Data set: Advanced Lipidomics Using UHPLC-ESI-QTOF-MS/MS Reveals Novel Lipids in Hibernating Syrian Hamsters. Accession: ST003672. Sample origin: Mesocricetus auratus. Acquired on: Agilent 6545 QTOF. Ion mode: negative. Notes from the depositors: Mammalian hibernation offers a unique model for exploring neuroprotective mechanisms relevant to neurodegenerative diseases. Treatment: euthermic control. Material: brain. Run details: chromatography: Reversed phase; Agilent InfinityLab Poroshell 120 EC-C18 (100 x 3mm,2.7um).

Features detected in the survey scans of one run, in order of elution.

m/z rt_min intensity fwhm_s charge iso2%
495.441 9.03 1.0e3 30 - -
299.258 9.03 9.0e2 46 - -
1523.172 9.05 1.3e3 6 1 44
915.456 9.05 8.3e2 13 1 -
1038.584 9.06 3.8e3 12 - -
860.541 9.06 1.5e3 18 - -
850.534 9.06 1.1e3 12 1 -
1605.175 9.06 7.7e2 6 1 -
839.562 9.06 3.4e3 14 - -
833.452 9.07 1.4e3 13 1 -
770.528 9.07 8.3e2 11 - -
768.533 9.08 1.6e3 11 - -
896.560 9.08 1.3e3 13 1 -
861.544 9.08 8.2e2 14 - -
730.471 9.08 8.1e2 9 - -
838.559 9.09 5.8e3 15 - -
1526.136 9.09 1.5e3 8 1 58
1608.139 9.09 8.0e2 8 1 50
852.525 9.09 7.3e2 11 - -
1039.587 9.10 2.0e3 13 - -
1120.586 9.10 1.3e3 12 - -
817.572 9.10 1.0e3 12 - -
1564.090 9.11 1.2e3 8 1 56
639.567 9.11 1.0e3 22 - -
769.536 9.11 8.3e2 11 - -
819.575 9.11 1.7e3 8 - -
1484.095 9.11 1.4e3 8 1 -
870.613 9.11 9.6e2 14 - -
796.584 9.11 7.6e2 8 - -
1482.088 9.12 2.7e3 8 - -
729.468 9.12 1.8e3 10 - -
856.527 9.13 3.3e3 12 1 -
236.103 9.13 7.5e2 10 - -
868.607 9.14 6.2e3 12 1 -
1498.062 9.14 1.4e3 8 1 54
890.553 9.14 8.3e2 10 - -
978.564 9.14 7.5e2 14 - -
1483.091 9.15 2.7e3 9 - -
833.509 9.15 1.8e3 7 - -
938.531 9.15 1.2e3 14 1 -
806.488 9.15 1.1e3 10 - -
801.563 9.15 8.6e2 9 - -
718.538 9.15 7.7e2 11 - -
995.540 9.16 2.0e3 10 1 -
833.517 9.16 1.6e3 7 - -
804.575 9.16 1.1e3 8 1 43
292.202 9.16 1.1e3 13 - -
730.289 9.16 7.7e2 7 - -
862.523 9.16 7.6e2 14 - -
802.570 9.16 7.4e2 10 - -
768.598 9.16 3.3e3 8 1 -
846.506 9.16 1.5e3 10 - -
648.286 9.16 1.5e3 11 1 -
950.609 9.16 1.5e3 12 - -
1520.043 9.16 1.1e3 8 1 49
697.516 9.17 2.7e3 9 - -
1076.539 9.17 1.4e3 11 1 -
708.307 9.17 8.7e2 8 - -
870.522 9.17 8.1e2 9 - -
1020.533 9.17 8.0e2 14 - -
994.536 9.18 3.6e3 10 - -
408.283 9.18 1.6e3 59 - -
855.529 9.18 8.2e2 13 - -
828.619 9.18 7.9e2 8 1 -
888.622 9.19 2.8e3 7 1 26
831.590 9.19 1.5e3 7 1 -
566.283 9.19 1.4e3 10 - -
628.550 9.19 1.0e3 9 1 -
626.304 9.19 9.7e2 10 1 -
951.612 9.19 9.6e2 12 1 -
760.527 9.20 2.4e3 11 1 -
974.532 9.20 8.7e2 6 - -
810.525 9.21 4.2e3 10 1 -
811.606 9.21 1.3e3 7 - -
866.571 9.21 8.8e2 10 1 -
892.529 9.22 2.0e3 8 1 24
812.603 9.23 5.1e3 9 1 -
622.476 9.23 1.8e3 2 - -
791.595 9.23 1.2e3 5 - -
840.579 9.24 3.6e3 9 1 -
1056.611 9.24 1.8e3 7 1 25
1476.122 9.24 1.1e3 7 - -
895.615 9.24 1.0e3 12 - -
762.564 9.26 5.6e3 9 1 40
772.588 9.26 8.7e2 7 1 -
974.609 9.26 4.5e3 8 1 24
794.609 9.26 2.0e3 6 - -
983.017 9.26 1.9e3 5 - -
1508.104 9.26 1.4e3 7 1 46
1477.126 9.26 1.1e3 7 - -
918.597 9.26 8.1e2 7 1 -
627.522 9.30 2.2e3 11 - -
582.526 9.30 1.1e3 11 1 -
1312.053 9.30 1.0e3 7 1 -
1652.180 9.30 7.9e2 8 1 53
678.519 9.31 2.0e3 12 - -
580.395 9.31 3.3e3 55 - -
601.497 9.31 2.7e3 11 - -
795.550 9.31 1.4e3 22 - -
590.512 9.31 9.9e2 9 1 -
